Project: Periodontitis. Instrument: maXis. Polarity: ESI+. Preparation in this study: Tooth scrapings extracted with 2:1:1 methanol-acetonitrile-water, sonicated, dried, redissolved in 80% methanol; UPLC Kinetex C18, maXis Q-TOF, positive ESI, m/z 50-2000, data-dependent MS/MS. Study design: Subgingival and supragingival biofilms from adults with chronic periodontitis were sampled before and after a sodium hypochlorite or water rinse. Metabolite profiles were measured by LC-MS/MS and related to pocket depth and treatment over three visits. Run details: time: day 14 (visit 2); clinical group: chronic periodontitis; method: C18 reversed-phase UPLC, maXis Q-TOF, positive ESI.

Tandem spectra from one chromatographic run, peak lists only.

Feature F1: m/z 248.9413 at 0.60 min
Mass | Rel. Int.
--- | ---
136.0621 | 100.0
169.0280 | 6.3
173.9315 | 7.4
191.9414 | 16.1
194.9067 | 7.4
198.9199 | 6.8
210.9439 | 6.2
212.9161 | 12.8
214.9172 | 7.3
215.0681 | 7.1
229.0149 | 9.8
230.9288 | 7.8
231.2262 | 6.5
240.0533 | 9.2

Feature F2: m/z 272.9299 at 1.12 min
Mass | Rel. Int.
--- | ---
158.9278 | 11.8
198.9314 | 33.9
216.9416 | 41.0
230.9344 | 13.5
232.9286 | 15.1
234.9523 | 100.0
239.9366 | 12.4
244.9317 | 10.1
245.9352 | 10.1
250.9389 | 11.3
252.9643 | 20.7
260.9134 | 16.5
269.9209 | 33.1
270.9192 | 14.1

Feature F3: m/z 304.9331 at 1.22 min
Mass | Rel. Int.
--- | ---
185.0054 | 8.5
227.8859 | 8.6
229.8889 | 8.6
237.8797 | 8.8
243.8980 | 8.5
245.8980 | 24.3
251.9252 | 8.4
261.9094 | 12.4
263.9071 | 100.0
264.9009 | 13.1
265.9085 | 12.6
281.9168 | 9.7
282.9121 | 11.1
286.9209 | 8.7

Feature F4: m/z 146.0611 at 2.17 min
Mass | Rel. Int.
--- | ---
97.9572 | 8.5
106.9626 | 16.1
115.9699 | 8.9
124.9738 | 15.4
133.9801 | 100.0
134.1181 | 8.5
134.9417 | 7.4
134.9801 | 8.2
137.8779 | 7.9
142.9584 | 7.9
142.9850 | 35.1

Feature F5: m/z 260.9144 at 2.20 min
Mass | Rel. Int.
--- | ---
133.9795 | 14.6
198.9291 | 11.8
198.9603 | 11.0
200.9254 | 11.0
212.9225 | 9.5
219.9369 | 12.8
226.9284 | 27.0
230.9315 | 14.2
234.9530 | 26.2
239.9384 | 10.0
244.9376 | 100.0
248.9466 | 16.2
254.9536 | 11.3
259.2497 | 10.8

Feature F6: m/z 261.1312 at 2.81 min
Mass | Rel. Int.
--- | ---
194.9092 | 20.6
198.9294 | 10.3
212.9318 | 10.9
216.9510 | 12.7
217.9469 | 12.0
218.9395 | 14.2
226.9261 | 22.1
230.9349 | 13.2
234.9542 | 54.3
235.9438 | 18.0
236.9494 | 15.1
244.9372 | 63.1
245.9350 | 10.0
261.1316 | 100.0

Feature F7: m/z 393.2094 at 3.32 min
Mass | Rel. Int.
--- | ---
110.0676 | 6.0
130.0685 | 6.7
144.0793 | 5.5
221.9259 | 6.9
230.9238 | 5.8
332.8527 | 6.3
336.8726 | 9.3
350.8641 | 5.5
354.8849 | 12.9
356.8863 | 5.4
359.1590 | 5.1
359.8760 | 9.3
360.8686 | 5.6
393.2102 | 100.0

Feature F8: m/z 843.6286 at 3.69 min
Mass | Rel. Int.
--- | ---
121.0854 | 14.5
136.0770 | 13.3
393.0079 | 11.1
483.0791 | 10.2
708.0234 | 11.9
713.2824 | 11.7
745.7556 | 10.0
762.3621 | 10.2
782.4023 | 10.7
783.2313 | 10.7
802.3475 | 10.2
832.6228 | 10.0
836.3741 | 11.9
843.6284 | 100.0

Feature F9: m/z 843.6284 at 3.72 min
Mass | Rel. Int.
--- | ---
120.0814 | 2.8
130.0640 | 2.8
159.0935 | 3.6
797.6116 | 3.0
811.1202 | 2.7
811.5972 | 2.3
822.1219 | 2.7
832.1151 | 3.2
833.1403 | 3.5
836.8679 | 2.5
837.1115 | 2.3
839.1230 | 3.4
839.3873 | 3.0
843.6274 | 100.0

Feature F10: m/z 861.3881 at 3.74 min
Mass | Rel. Int.
--- | ---
136.0728 | 11.5
159.0934 | 9.2
222.1987 | 9.9
723.7465 | 10.4
761.6266 | 9.1
773.6602 | 9.3
779.6457 | 11.1
824.3243 | 9.3
833.6000 | 8.9
843.1303 | 9.3
854.3921 | 11.1
859.1118 | 20.5
859.4478 | 9.6
861.3854 | 100.0

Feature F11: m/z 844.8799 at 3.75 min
Mass | Rel. Int.
--- | ---
141.1010 | 4.9
159.0924 | 6.4
816.1026 | 4.9
828.1452 | 7.0
832.6104 | 4.8
833.4278 | 6.8
836.3725 | 12.7
836.8902 | 5.3
839.1336 | 5.8
839.3722 | 9.4
839.8705 | 6.9
843.0251 | 6.6
843.1281 | 57.4
843.3751 | 100.0

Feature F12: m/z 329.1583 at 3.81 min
Mass | Rel. Int.
--- | ---
169.9706 | 4.0
202.9569 | 3.8
227.8810 | 4.1
234.9082 | 4.4
241.9440 | 4.3
247.8869 | 6.4
252.9221 | 3.9
254.8762 | 4.4
263.9041 | 11.4
281.9155 | 5.2
282.9239 | 5.4
290.8987 | 8.8
316.8882 | 4.2
329.1578 | 100.0

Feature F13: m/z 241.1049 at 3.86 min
Mass | Rel. Int.
--- | ---
115.0539 | 12.4
132.0813 | 8.5
133.0905 | 11.4
151.0312 | 14.3
168.0589 | 100.0
169.0633 | 11.7
170.0553 | 46.2
172.0883 | 13.8
186.0682 | 13.4
187.0735 | 9.7
193.9440 | 14.5
198.0726 | 12.0
230.9280 | 16.9
241.1064 | 48.7

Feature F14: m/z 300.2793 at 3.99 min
Mass | Rel. Int.
--- | ---
140.1447 | 11.0
194.9075 | 10.5
209.1573 | 4.4
212.9247 | 9.6
230.9339 | 9.4
239.2390 | 6.8
242.9192 | 4.5
249.0950 | 4.4
257.0641 | 4.4
258.9275 | 4.9
259.9205 | 5.9
275.1959 | 12.0
297.0752 | 5.1
300.2785 | 100.0

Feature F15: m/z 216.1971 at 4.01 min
Mass | Rel. Int.
--- | ---
126.9733 | 8.7
134.9432 | 11.0
150.0638 | 7.5
158.9220 | 8.5
163.1464 | 8.2
173.9329 | 7.5
174.9709 | 8.0
182.1410 | 8.2
183.9329 | 7.7
184.9349 | 8.4
191.9401 | 15.5
194.0364 | 7.4
205.0645 | 7.4
216.1965 | 100.0

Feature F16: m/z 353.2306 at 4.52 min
Mass | Rel. Int.
--- | ---
214.9185 | 8.5
230.0697 | 8.5
232.9298 | 9.2
248.9432 | 12.3
250.9451 | 8.2
263.9232 | 8.8
290.9024 | 9.5
295.8896 | 9.5
297.9203 | 9.5
308.9076 | 9.2
329.8853 | 9.0
332.8955 | 8.6
351.2101 | 9.5
353.2311 | 100.0

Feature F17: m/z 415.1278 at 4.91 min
Mass | Rel. Int.
--- | ---
113.0628 | 14.2
124.9915 | 19.1
145.0190 | 15.6
163.0250 | 15.2
179.0251 | 9.9
189.0441 | 21.4
207.0527 | 11.6
213.0393 | 9.5
319.0869 | 9.7
329.0840 | 9.4
359.8811 | 14.5
368.8788 | 9.7
387.1337 | 9.5
415.1288 | 100.0

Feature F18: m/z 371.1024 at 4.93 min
Mass | Rel. Int.
--- | ---
113.0602 | 10.2
124.9911 | 14.5
143.0012 | 14.5
163.0265 | 4.6
213.0441 | 6.3
231.0555 | 7.9
249.0660 | 5.6
275.0795 | 5.1
318.8640 | 4.0
336.8726 | 4.0
343.1034 | 5.6
354.8875 | 13.8
369.1367 | 12.6
371.1031 | 100.0

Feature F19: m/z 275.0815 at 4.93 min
Mass | Rel. Int.
--- | ---
134.9396 | 11.0
143.0056 | 14.0
180.9473 | 22.4
198.9331 | 16.0
216.9433 | 45.6
231.0514 | 11.6
232.9277 | 13.7
234.9529 | 100.0
252.9598 | 27.7
253.0243 | 10.4
257.0684 | 15.6
257.9691 | 10.7
258.9615 | 10.9
275.0806 | 24.5

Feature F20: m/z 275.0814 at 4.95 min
Mass | Rel. Int.
--- | ---
124.9941 | 9.8
198.9323 | 40.3
198.9628 | 12.5
216.9414 | 33.9
231.0518 | 10.0
232.9284 | 12.5
234.9535 | 100.0
243.9058 | 12.7
248.9420 | 10.9
252.9628 | 12.4
253.9606 | 9.9
257.9650 | 13.5
258.9674 | 9.8
269.9304 | 10.1

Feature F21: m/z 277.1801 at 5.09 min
Mass | Rel. Int.
--- | ---
134.9453 | 18.1
180.9494 | 19.4
195.9133 | 8.3
198.9334 | 19.7
213.9268 | 8.6
216.9414 | 36.2
217.9448 | 8.4
218.9369 | 12.0
230.9315 | 8.1
234.9529 | 100.0
235.9552 | 10.3
246.9525 | 11.2
252.9624 | 35.6
257.9717 | 14.6

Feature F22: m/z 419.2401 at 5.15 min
Mass | Rel. Int.
--- | ---
168.0753 | 7.6
276.9247 | 9.0
313.2154 | 11.7
320.9188 | 7.9
325.8635 | 7.5
328.8583 | 7.9
339.8544 | 7.8
366.8775 | 8.8
387.8682 | 8.0
396.7662 | 8.5
401.1992 | 8.8
405.3846 | 8.1
416.2351 | 8.4
419.2408 | 100.0

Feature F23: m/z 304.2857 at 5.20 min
Mass | Rel. Int.
--- | ---
118.0842 | 6.3
122.0776 | 5.4
212.2399 | 6.8
214.9166 | 5.2
242.9223 | 4.4
251.9161 | 8.2
256.2653 | 56.9
257.2703 | 8.5
258.2663 | 5.4
269.2753 | 4.4
269.9244 | 7.3
277.8720 | 4.4
286.2682 | 5.2
304.2854 | 100.0

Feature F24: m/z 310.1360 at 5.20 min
Mass | Rel. Int.
--- | ---
224.9264 | 19.5
258.9274 | 23.4
261.1422 | 27.7
261.9463 | 19.5
269.9136 | 19.1
270.9158 | 20.8
272.8935 | 19.8
276.9082 | 24.8
286.9341 | 28.7
294.9200 | 37.3
296.9758 | 22.4
299.9037 | 22.1
306.9091 | 19.5
310.1356 | 100.0

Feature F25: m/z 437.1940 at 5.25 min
Mass | Rel. Int.
--- | ---
318.8987 | 4.7
332.8671 | 4.9
342.8550 | 7.3
359.8751 | 4.7
360.8650 | 9.1
368.8867 | 8.5
370.8789 | 4.6
375.8960 | 4.5
378.8715 | 9.9
384.8701 | 5.0
390.8409 | 6.3
396.8802 | 10.1
414.8941 | 5.8
437.1935 | 100.0

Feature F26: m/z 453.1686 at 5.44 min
Mass | Rel. Int.
--- | ---
207.1227 | 3.4
282.2787 | 4.4
320.8723 | 3.5
349.7096 | 3.7
356.8655 | 3.2
359.2444 | 4.6
363.8781 | 3.5
378.8510 | 3.7
387.8445 | 4.7
412.8484 | 4.5
414.8618 | 7.1
420.4896 | 3.3
441.7031 | 3.5
453.1673 | 100.0

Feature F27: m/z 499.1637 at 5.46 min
Mass | Rel. Int.
--- | ---
94.9784 | 11.8
98.9752 | 13.5
143.0029 | 26.3
161.0085 | 14.1
185.0098 | 16.1
223.0635 | 10.4
251.0594 | 12.8
295.0893 | 9.7
431.1715 | 9.7
437.1994 | 21.6
446.8673 | 9.6
453.1541 | 16.0
457.3368 | 12.8
499.1635 | 100.0

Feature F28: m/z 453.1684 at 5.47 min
Mass | Rel. Int.
--- | ---
53.0733 | 2.2
282.2782 | 2.3
289.9243 | 2.2
334.3776 | 2.1
341.2395 | 2.7
378.8307 | 2.5
388.8992 | 3.6
396.8469 | 2.9
414.8652 | 3.5
416.8870 | 2.4
417.0026 | 2.2
432.8596 | 2.7
437.8294 | 2.2
453.1680 | 100.0

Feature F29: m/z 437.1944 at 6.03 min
Mass | Rel. Int.
--- | ---
303.1231 | 7.0
314.8544 | 7.2
323.0566 | 5.8
342.8494 | 6.3
350.8728 | 11.0
360.8571 | 6.0
368.8826 | 14.3
378.8728 | 8.2
380.2571 | 5.8
380.8528 | 7.1
397.8904 | 7.0
414.8520 | 7.7
414.8894 | 7.7
437.1950 | 100.0

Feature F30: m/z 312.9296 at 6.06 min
Mass | Rel. Int.
--- | ---
223.9513 | 49.2
224.9085 | 51.6
247.9038 | 51.6
250.9022 | 57.3
262.9128 | 46.0
263.9296 | 48.4
269.8979 | 50.0
269.9262 | 90.3
276.9109 | 83.1
283.9081 | 47.6
287.9335 | 44.4
294.9198 | 100.0
299.8957 | 62.1
300.9060 | 53.2

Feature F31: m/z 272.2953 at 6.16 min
Mass | Rel. Int.
--- | ---
158.9311 | 20.2
198.9289 | 8.4
210.8748 | 8.1
216.9426 | 9.9
221.9223 | 10.8
230.9573 | 8.5
232.9467 | 8.9
234.9528 | 23.7
248.9559 | 7.7
251.0638 | 7.7
253.9268 | 8.3
254.9181 | 13.0
263.9167 | 8.0
272.2947 | 100.0

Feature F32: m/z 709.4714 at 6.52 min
Mass | Rel. Int.
--- | ---
279.0003 | 5.8
422.2780 | 5.9
512.7722 | 6.3
548.8137 | 4.9
580.2369 | 5.0
636.6788 | 3.9
647.9243 | 5.9
709.4688 | 100.0

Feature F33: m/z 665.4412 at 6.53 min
Mass | Rel. Int.
--- | ---
461.7281 | 10.4
616.7500 | 5.0
665.4493 | 100.0

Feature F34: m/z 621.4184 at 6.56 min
Mass | Rel. Int.
--- | ---
428.8617 | 6.9
430.8334 | 5.5
446.8674 | 4.1
490.7367 | 5.6
498.9029 | 5.1
501.5627 | 4.9
510.8000 | 6.0
526.8132 | 6.6
527.3799 | 5.3
538.7899 | 5.3
550.2380 | 5.3
560.7578 | 3.7
621.4179 | 100.0

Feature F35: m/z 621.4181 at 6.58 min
Mass | Rel. Int.
--- | ---
381.2894 | 6.3
415.8461 | 5.8
417.2504 | 6.1
428.8476 | 11.4
430.8623 | 8.8
446.8701 | 11.7
525.4866 | 7.0
538.7532 | 7.5
544.5015 | 6.2
544.7515 | 6.8
549.2777 | 5.9
549.7952 | 5.8
564.7093 | 6.1
621.4160 | 100.0

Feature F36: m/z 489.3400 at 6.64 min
Mass | Rel. Int.
--- | ---
350.8798 | 21.4
368.8883 | 31.5
374.8224 | 26.5
392.8303 | 24.7
410.8433 | 21.2
412.8389 | 19.5
428.8524 | 62.9
429.8521 | 28.5
430.8561 | 18.0
446.8617 | 39.8
448.8597 | 19.2
464.8712 | 39.8
466.8686 | 17.6
489.3400 | 100.0

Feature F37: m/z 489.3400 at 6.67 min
Mass | Rel. Int.
--- | ---
314.8537 | 17.8
332.8625 | 22.3
350.8774 | 28.1
368.8897 | 34.9
374.8269 | 17.8
392.8288 | 30.6
410.8447 | 39.9
428.8557 | 52.1
429.8523 | 22.1
430.8511 | 33.3
446.8618 | 55.8
447.8634 | 17.0
464.8753 | 23.5
489.3393 | 100.0

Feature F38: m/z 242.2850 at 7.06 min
Mass | Rel. Int.
--- | ---
141.0696 | 4.8
146.9544 | 4.9
176.8946 | 4.4
185.9097 | 6.2
203.9183 | 4.4
210.1504 | 4.6
212.9242 | 11.5
218.9503 | 4.7
219.9869 | 4.4
225.9406 | 5.3
230.9304 | 23.5
231.0811 | 4.6
239.9316 | 7.1
242.2856 | 100.0

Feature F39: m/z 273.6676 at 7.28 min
Mass | Rel. Int.
--- | ---
93.9153 | 7.3
198.9279 | 16.8
203.9216 | 6.8
210.9698 | 6.8
214.9169 | 17.7
216.9410 | 38.1
234.9530 | 100.0
248.9434 | 15.7
250.9414 | 7.3
252.9619 | 16.5
253.9102 | 12.9
257.9675 | 34.0
269.9124 | 6.8
270.9207 | 13.8

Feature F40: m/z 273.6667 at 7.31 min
Mass | Rel. Int.
--- | ---
131.0022 | 8.5
134.9418 | 12.0
180.9468 | 16.9
198.9292 | 27.3
210.9321 | 9.9
212.9158 | 14.6
216.9429 | 46.1
230.9327 | 9.3
234.9516 | 100.0
250.9406 | 14.3
252.2495 | 8.6
252.9613 | 29.5
257.9674 | 31.9
269.9205 | 9.1

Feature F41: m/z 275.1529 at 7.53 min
Mass | Rel. Int.
--- | ---
134.9424 | 10.6
158.9282 | 13.8
192.9411 | 13.0
198.9343 | 25.6
214.9128 | 10.2
216.9425 | 29.6
228.9250 | 11.0
230.9341 | 12.2
232.9226 | 12.1
234.9515 | 100.0
235.9567 | 10.4
236.9631 | 11.0
252.9605 | 22.4
257.9717 | 16.8

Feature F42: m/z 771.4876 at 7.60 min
Mass | Rel. Int.
--- | ---
104.1082 | 3.4
119.9752 | 5.0
181.0286 | 4.2
296.1089 | 4.1
370.9391 | 7.9
388.9750 | 4.0
600.7028 | 4.5
659.2620 | 3.9
668.7062 | 4.0
677.2309 | 4.5
695.2392 | 3.1
696.2805 | 4.5
710.9729 | 4.5
771.4833 | 100.0

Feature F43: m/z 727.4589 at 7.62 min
Mass | Rel. Int.
--- | ---
287.1526 | 2.4
386.8928 | 3.5
468.8221 | 2.9
534.7846 | 3.3
602.4145 | 2.9
643.3492 | 2.4
686.7531 | 2.8
719.8106 | 2.2
727.4594 | 100.0

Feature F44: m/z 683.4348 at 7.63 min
Mass | Rel. Int.
--- | ---
477.2348 | 6.7
574.7668 | 5.4
639.2758 | 16.7
640.2910 | 15.7
680.3510 | 7.1
683.4335 | 100.0

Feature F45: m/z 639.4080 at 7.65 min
Mass | Rel. Int.
--- | ---
210.9727 | 4.2
228.9774 | 5.3
317.0067 | 4.6
335.0053 | 4.1
391.3648 | 4.4
392.8275 | 7.3
419.1730 | 3.7
428.8531 | 6.2
446.8733 | 8.1
464.8803 | 4.3
472.8526 | 3.7
477.2257 | 4.3
493.7669 | 3.7
639.4088 | 100.0

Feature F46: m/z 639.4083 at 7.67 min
Mass | Rel. Int.
--- | ---
227.1198 | 3.6
228.9774 | 3.9
280.9734 | 3.3
410.8411 | 4.5
428.8549 | 4.4
464.8724 | 2.9
465.8919 | 3.0
495.2304 | 4.1
545.2852 | 3.8
555.3167 | 3.8
578.1426 | 3.7
584.7602 | 3.7
588.7363 | 3.4
639.4069 | 100.0

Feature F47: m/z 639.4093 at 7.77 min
Mass | Rel. Int.
--- | ---
155.0720 | 1.2
156.0721 | 1.1
170.0918 | 0.9
186.0898 | 1.3
199.0944 | 1.4
200.1032 | 0.9
214.1199 | 0.9
391.1900 | 1.4
392.8266 | 0.9
430.8502 | 0.8
471.3243 | 0.8
513.2800 | 0.8
553.2928 | 1.3
639.4094 | 100.0

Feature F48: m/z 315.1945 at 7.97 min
Mass | Rel. Int.
--- | ---
194.8960 | 6.7
212.8719 | 7.3
248.9021 | 8.5
259.9010 | 7.0
265.2946 | 7.6
267.9133 | 10.9
271.9272 | 7.3
274.0794 | 8.2
276.9052 | 7.6
280.9146 | 6.8
290.9306 | 7.5
292.8919 | 7.0
313.2205 | 10.6
315.1937 | 100.0

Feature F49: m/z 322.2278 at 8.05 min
Mass | Rel. Int.
--- | ---
128.0647 | 4.5
131.0011 | 5.2
170.9626 | 4.5
218.1309 | 4.9
223.0470 | 5.9
267.1629 | 12.2
279.1579 | 5.7
279.8750 | 4.9
285.1714 | 6.3
298.9270 | 5.4
303.1865 | 4.5
308.9068 | 4.9
320.2391 | 4.9
322.2265 | 100.0

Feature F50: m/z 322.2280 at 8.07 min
Mass | Rel. Int.
--- | ---
86.9349 | 9.1
131.0036 | 12.7
217.1272 | 9.8
232.9383 | 9.2
267.0534 | 8.8
279.1491 | 8.7
285.1740 | 16.4
286.0605 | 10.7
290.8903 | 12.9
291.9053 | 9.4
292.9187 | 8.7
303.1861 | 22.7
304.1924 | 10.5
322.2285 | 100.0

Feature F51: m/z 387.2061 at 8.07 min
Mass | Rel. Int.
--- | ---
267.1635 | 31.7
285.1755 | 64.6
286.1743 | 16.2
303.1818 | 100.0
304.1889 | 8.7
318.8982 | 10.1
321.1959 | 14.3
324.2051 | 10.9
325.2321 | 9.1
336.9214 | 8.8
341.2005 | 12.2
359.2066 | 14.0
364.9051 | 9.3
387.2077 | 56.3

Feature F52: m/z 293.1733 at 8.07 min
Mass | Rel. Int.
--- | ---
136.9297 | 19.4
172.9557 | 9.9
190.9629 | 11.0
196.9785 | 7.3
236.9864 | 8.5
240.9293 | 7.7
243.0465 | 8.7
261.8050 | 7.7
262.1526 | 7.7
269.9111 | 9.3
275.1746 | 8.2
283.6867 | 18.2
284.1725 | 13.2
293.1736 | 100.0

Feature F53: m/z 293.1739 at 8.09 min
Mass | Rel. Int.
--- | ---
104.1074 | 29.6
112.9883 | 27.9
118.9222 | 22.5
136.9312 | 34.9
139.0338 | 13.6
162.9461 | 13.7
180.9556 | 13.5
184.0748 | 24.3
198.9725 | 17.5
228.9749 | 15.0
262.9179 | 12.2
269.9171 | 12.8
284.1786 | 16.4
293.1732 | 100.0

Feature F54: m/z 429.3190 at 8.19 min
Mass | Rel. Int.
--- | ---
285.1732 | 10.6
316.8560 | 12.6
320.8819 | 8.8
330.8795 | 14.6
332.3947 | 12.2
335.8371 | 9.6
358.3606 | 12.2
358.6807 | 8.9
368.8714 | 12.2
373.4006 | 8.8
380.3498 | 10.4
387.2052 | 12.8
394.9262 | 9.5
429.3182 | 100.0

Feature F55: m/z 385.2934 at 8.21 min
Mass | Rel. Int.
--- | ---
161.0751 | 5.7
279.1664 | 5.7
285.1838 | 9.5
289.0781 | 5.6
303.1809 | 6.4
318.9077 | 6.4
324.1223 | 6.9
325.2390 | 6.6
336.8783 | 5.7
343.4014 | 5.9
357.8564 | 9.1
364.9058 | 11.3
370.8747 | 6.3
385.2929 | 100.0

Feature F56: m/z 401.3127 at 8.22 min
Mass | Rel. Int.
--- | ---
263.8842 | 7.3
269.8651 | 8.1
309.8963 | 8.1
328.8475 | 8.0
331.2080 | 5.6
354.8747 | 10.3
371.8575 | 11.6
373.2047 | 8.1
378.0070 | 7.6
388.3693 | 7.3
390.8701 | 7.8
399.3112 | 9.8
399.3690 | 7.9
401.3123 | 100.0

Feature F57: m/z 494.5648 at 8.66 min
Mass | Rel. Int.
--- | ---
80.9396 | 6.5
136.9361 | 6.3
224.0941 | 6.8
242.2814 | 17.6
274.9164 | 6.4
320.1107 | 6.7
352.3814 | 6.4
428.8517 | 8.3
436.4280 | 7.1
437.3383 | 6.3
438.2996 | 6.5
445.9097 | 6.7
451.3138 | 6.3
494.5658 | 100.0

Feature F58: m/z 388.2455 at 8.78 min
Mass | Rel. Int.
--- | ---
148.1115 | 11.3
194.1236 | 8.8
276.1254 | 8.3
282.8822 | 8.7
300.8969 | 7.8
335.8775 | 7.3
337.9216 | 6.1
343.0332 | 6.1
346.8988 | 9.9
348.4133 | 6.0
359.8684 | 7.0
366.9034 | 7.0
380.2648 | 6.3
388.2472 | 100.0

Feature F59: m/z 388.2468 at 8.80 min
Mass | Rel. Int.
--- | ---
148.1185 | 11.8
194.1170 | 7.3
212.1292 | 6.5
255.8725 | 9.0
276.1226 | 6.2
292.9066 | 12.4
300.9063 | 8.2
350.2305 | 9.7
361.2229 | 7.6
361.3555 | 8.3
364.9043 | 6.6
368.8755 | 9.3
370.9034 | 6.1
388.2447 | 100.0

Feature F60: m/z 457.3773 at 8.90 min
Mass | Rel. Int.
--- | ---
179.1064 | 5.8
195.0655 | 11.7
211.1392 | 6.9
228.9891 | 8.5
286.8948 | 9.3
295.0369 | 7.1
303.1817 | 6.2
308.9017 | 8.4
332.6996 | 8.2
369.2813 | 8.4
371.8385 | 8.2
449.3515 | 8.4
455.3348 | 9.3
457.3764 | 100.0

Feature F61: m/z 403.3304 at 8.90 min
Mass | Rel. Int.
--- | ---
172.1215 | 9.2
180.9607 | 6.0
267.1645 | 11.1
285.1807 | 8.8
288.8822 | 7.8
302.2136 | 6.4
304.8448 | 7.2
322.3455 | 8.9
328.8605 | 8.4
347.0041 | 10.0
357.8799 | 7.2
385.7953 | 7.7
395.8044 | 7.7
403.3311 | 100.0

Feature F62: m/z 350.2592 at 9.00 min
Mass | Rel. Int.
--- | ---
112.0271 | 18.0
112.9941 | 2.1
121.0379 | 3.7
131.0043 | 11.0
149.0132 | 2.2
223.0506 | 13.1
231.1450 | 14.5
295.1969 | 8.6
313.2081 | 12.4
314.2155 | 3.4
320.9043 | 3.6
331.2165 | 10.4
332.2112 | 3.2
350.2593 | 100.0

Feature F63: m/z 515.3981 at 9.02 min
Mass | Rel. Int.
--- | ---
112.0287 | 18.6
223.0493 | 13.2
231.1453 | 16.6
295.1928 | 4.9
313.2035 | 6.2
314.2101 | 2.5
331.2166 | 5.3
350.2595 | 100.0
350.7602 | 38.2
351.2603 | 13.7
352.2555 | 3.7
387.2421 | 4.4
405.2539 | 2.4
515.3921 | 17.1

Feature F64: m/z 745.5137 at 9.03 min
Mass | Rel. Int.
--- | ---
184.0771 | 14.0
295.1956 | 40.2
296.2043 | 18.0
313.2051 | 69.1
314.2101 | 13.0
331.2155 | 86.0
332.2204 | 17.7
369.2282 | 20.3
387.2438 | 15.4
415.2363 | 100.0
416.2407 | 30.2
417.2417 | 9.2
699.5124 | 21.5
745.5155 | 30.8

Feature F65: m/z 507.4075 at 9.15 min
Mass | Rel. Int.
--- | ---
159.0489 | 12.6
207.0740 | 15.2
223.1548 | 8.4
295.1837 | 6.7
313.2692 | 11.0
342.2685 | 100.0
342.7740 | 81.0
343.2712 | 28.7
343.7691 | 17.1
371.2655 | 35.7
372.2707 | 29.1
373.2603 | 13.2
389.2712 | 13.5
391.2716 | 7.9

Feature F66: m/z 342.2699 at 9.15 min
Mass | Rel. Int.
--- | ---
111.1247 | 9.2
159.0493 | 6.7
207.0714 | 31.1
208.0744 | 8.4
223.1561 | 44.3
224.1571 | 8.0
239.2462 | 7.4
279.2135 | 18.2
281.2256 | 8.8
297.2208 | 5.5
298.2269 | 5.5
315.2430 | 8.2
333.2525 | 27.0
342.2689 | 100.0

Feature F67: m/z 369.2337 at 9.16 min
Mass | Rel. Int.
--- | ---
112.0290 | 7.1
131.0017 | 6.9
149.0143 | 2.2
223.0504 | 9.4
295.1951 | 7.0
313.2043 | 10.2
331.2160 | 13.2
332.2171 | 2.2
350.2600 | 100.0
350.7612 | 46.4
351.2614 | 8.3
351.7644 | 3.7
359.2649 | 5.3

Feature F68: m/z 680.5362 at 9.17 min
Mass | Rel. Int.
--- | ---
231.1446 | 12.5
350.2611 | 61.4
350.7621 | 33.5
351.2620 | 7.7
353.2695 | 100.0
354.2709 | 18.4
387.2442 | 4.4
515.3997 | 48.6
515.9007 | 39.8
516.4009 | 15.6
516.9012 | 3.4

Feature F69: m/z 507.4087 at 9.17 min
Mass | Rel. Int.
--- | ---
207.0733 | 32.6
223.1459 | 12.6
239.2342 | 13.2
342.2703 | 100.0
342.7706 | 54.5
343.2736 | 37.8
344.2643 | 11.4
363.2830 | 12.6
371.2622 | 44.2
372.2639 | 11.0
373.2614 | 37.1
389.2714 | 25.3
390.2688 | 10.0
507.4115 | 20.3

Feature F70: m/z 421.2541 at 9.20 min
Mass | Rel. Int.
--- | ---
299.1901 | 7.1
313.1998 | 6.3
317.2060 | 7.2
335.2115 | 11.2
340.2042 | 5.5
350.2654 | 6.9
353.2668 | 100.0
354.2699 | 12.7
355.2752 | 6.4
375.2635 | 6.0
378.7151 | 6.1
392.2487 | 6.3
400.2231 | 8.6
419.2337 | 10.2

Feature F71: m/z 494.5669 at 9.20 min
Mass | Rel. Int.
--- | ---
231.0109 | 4.2
270.3177 | 10.7
288.9230 | 5.3
335.2391 | 7.0
350.2643 | 14.4
350.7636 | 8.4
367.1586 | 6.2
467.9913 | 6.2
492.3089 | 6.7
494.5652 | 100.0

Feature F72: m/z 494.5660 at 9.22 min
Mass | Rel. Int.
--- | ---
213.0011 | 7.7
295.2023 | 7.1
304.6733 | 5.7
314.2468 | 4.8
322.3466 | 4.5
349.2408 | 4.8
350.2588 | 7.9
350.7521 | 8.4
417.2592 | 5.3
428.8426 | 4.1
451.2278 | 5.2
451.2589 | 4.1
470.2479 | 6.1
494.5639 | 100.0

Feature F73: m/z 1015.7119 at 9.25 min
Mass | Rel. Int.
--- | ---
353.2678 | 15.5
438.2194 | 5.5
685.4333 | 100.0
686.4365 | 21.2
687.4488 | 14.0

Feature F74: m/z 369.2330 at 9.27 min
Mass | Rel. Int.
--- | ---
109.1030 | 4.1
112.0273 | 6.1
149.0106 | 5.4
223.0478 | 4.9
231.1471 | 4.1
295.1984 | 9.2
313.2087 | 7.7
331.2141 | 14.6
332.2182 | 4.8
349.2311 | 3.6
350.2586 | 100.0
350.7601 | 45.8
351.2565 | 10.5
351.7599 | 6.3

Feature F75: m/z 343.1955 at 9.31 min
Mass | Rel. Int.
--- | ---
97.9643 | 11.0
104.9993 | 11.2
137.0384 | 8.7
159.0397 | 8.8
171.0356 | 11.3
183.0322 | 8.5
197.0451 | 9.2
211.0629 | 12.9
283.1142 | 8.9
299.1798 | 11.5
317.2096 | 9.2
318.2026 | 9.2
333.2555 | 8.7
343.1980 | 100.0

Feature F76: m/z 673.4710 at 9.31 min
Mass | Rel. Int.
--- | ---
331.2079 | 8.8
343.1926 | 100.0
344.1976 | 28.8
349.2095 | 4.7
361.2066 | 34.3
362.2014 | 4.3
507.3975 | 5.4
521.3567 | 7.0
673.4731 | 33.3

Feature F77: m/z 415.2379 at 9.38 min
Mass | Rel. Int.
--- | ---
112.9954 | 12.2
295.1967 | 66.8
295.2437 | 12.6
296.1990 | 10.1
313.2077 | 76.7
314.2095 | 20.1
331.2184 | 100.0
332.2211 | 21.6
349.2314 | 11.1
349.8956 | 9.6
369.2276 | 24.2
387.2352 | 14.7
413.3275 | 34.5
415.2365 | 28.5

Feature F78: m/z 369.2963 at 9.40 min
Mass | Rel. Int.
--- | ---
223.0503 | 31.3
231.1435 | 16.4
281.1758 | 25.3
299.1878 | 16.4
313.2075 | 18.7
317.2006 | 22.7
319.2038 | 18.7
331.2225 | 19.4
337.2027 | 28.0
349.7617 | 16.4
350.2580 | 100.0
350.7633 | 54.3
353.2223 | 15.9
367.2825 | 20.7

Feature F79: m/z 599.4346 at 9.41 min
Mass | Rel. Int.
--- | ---
319.1954 | 67.3
320.1958 | 11.1
337.0896 | 2.1
337.2065 | 100.0
338.2060 | 15.9
339.2169 | 4.8
341.1976 | 4.7
355.2199 | 12.8
356.2234 | 4.1
410.9894 | 2.3
433.7855 | 2.1
524.3880 | 2.5
561.4214 | 2.7
599.4293 | 4.2

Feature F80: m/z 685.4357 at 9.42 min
Mass | Rel. Int.
--- | ---
212.1356 | 6.6
342.0576 | 6.8
353.2671 | 100.0
354.2685 | 27.2
355.2829 | 4.5
368.8456 | 7.1
420.0658 | 7.0
498.1744 | 7.9
545.4014 | 6.0
549.3191 | 7.3
562.3200 | 7.7
565.4368 | 6.8
641.3815 | 6.4
685.4386 | 26.2

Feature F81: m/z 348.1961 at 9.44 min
Mass | Rel. Int.
--- | ---
112.0298 | 9.9
204.1651 | 5.8
219.1751 | 52.4
220.1806 | 10.0
225.0921 | 6.1
262.9187 | 8.2
293.1391 | 6.3
308.2107 | 6.0
313.2011 | 6.8
318.1462 | 10.6
331.2174 | 11.2
335.1533 | 21.4
340.6902 | 6.1
348.1950 | 100.0

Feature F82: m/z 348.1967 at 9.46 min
Mass | Rel. Int.
--- | ---
200.9414 | 4.2
203.1452 | 8.8
219.1727 | 40.3
220.1787 | 8.1
231.1476 | 4.2
295.1889 | 5.0
317.1427 | 8.6
318.1463 | 4.4
331.2096 | 4.2
331.2689 | 5.1
335.1501 | 22.9
342.2887 | 4.6
343.1281 | 4.5
348.1965 | 100.0

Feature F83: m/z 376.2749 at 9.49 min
Mass | Rel. Int.
--- | ---
112.0238 | 13.6
131.0023 | 22.0
216.1602 | 16.9
290.9050 | 18.9
295.1552 | 13.6
306.1198 | 12.7
321.2133 | 12.4
337.2123 | 14.9
338.2429 | 13.1
339.2267 | 17.3
340.2198 | 10.2
343.1838 | 13.1
343.2133 | 15.1
376.2748 | 100.0

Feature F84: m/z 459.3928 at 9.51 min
Mass | Rel. Int.
--- | ---
260.9914 | 3.7
292.9049 | 4.1
313.2170 | 4.9
314.1048 | 3.4
314.2118 | 4.7
317.1938 | 4.3
370.7605 | 3.4
376.2833 | 3.3
389.1934 | 3.4
390.7234 | 4.8
404.2086 | 3.4
415.2413 | 8.3
416.2287 | 5.0
459.3925 | 100.0

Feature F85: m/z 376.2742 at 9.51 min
Mass | Rel. Int.
--- | ---
106.9098 | 18.9
112.0291 | 16.8
149.0134 | 14.9
231.1478 | 17.7
315.1887 | 16.8
320.8691 | 18.9
321.2088 | 24.2
331.2131 | 15.8
339.2232 | 33.2
340.2173 | 21.7
342.8454 | 17.7
357.2669 | 51.2
357.7686 | 58.4
376.2729 | 100.0

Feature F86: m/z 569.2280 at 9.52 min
Mass | Rel. Int.
--- | ---
230.0817 | 5.1
339.2190 | 3.2
340.2243 | 2.9
351.8218 | 4.5
435.1205 | 4.5
469.2005 | 3.3
522.8185 | 5.2
569.2304 | 100.0

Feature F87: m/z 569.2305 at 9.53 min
Mass | Rel. Int.
--- | ---
277.0340 | 5.3
338.2359 | 4.9
469.1722 | 3.3
525.2122 | 3.3
545.3456 | 4.9
567.1569 | 3.6
569.2323 | 100.0

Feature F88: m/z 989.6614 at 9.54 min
Mass | Rel. Int.
--- | ---
459.3918 | 100.0
460.3981 | 26.2
461.3973 | 11.1
463.3748 | 6.5
553.2582 | 17.2
553.3460 | 3.4
554.2642 | 6.9

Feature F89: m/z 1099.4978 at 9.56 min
Mass | Rel. Int.
--- | ---
569.2311 | 100.0
569.3348 | 3.0
570.2340 | 43.1
570.3130 | 3.3
571.2300 | 23.5
572.2335 | 9.4

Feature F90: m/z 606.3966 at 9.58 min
Mass | Rel. Int.
--- | ---
97.0281 | 4.1
119.0906 | 6.8
327.2318 | 4.3
392.7839 | 5.4
416.1587 | 4.7
434.8181 | 4.8
436.8441 | 4.8
474.8136 | 3.9
490.8474 | 3.2
588.7548 | 4.8
603.4055 | 5.0
604.4707 | 3.9
606.3917 | 100.0

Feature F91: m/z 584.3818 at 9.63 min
Mass | Rel. Int.
--- | ---
273.0282 | 6.4
499.1969 | 5.7
527.3486 | 6.2
581.3616 | 5.4
581.8583 | 7.8
582.3969 | 5.7
584.3807 | 100.0
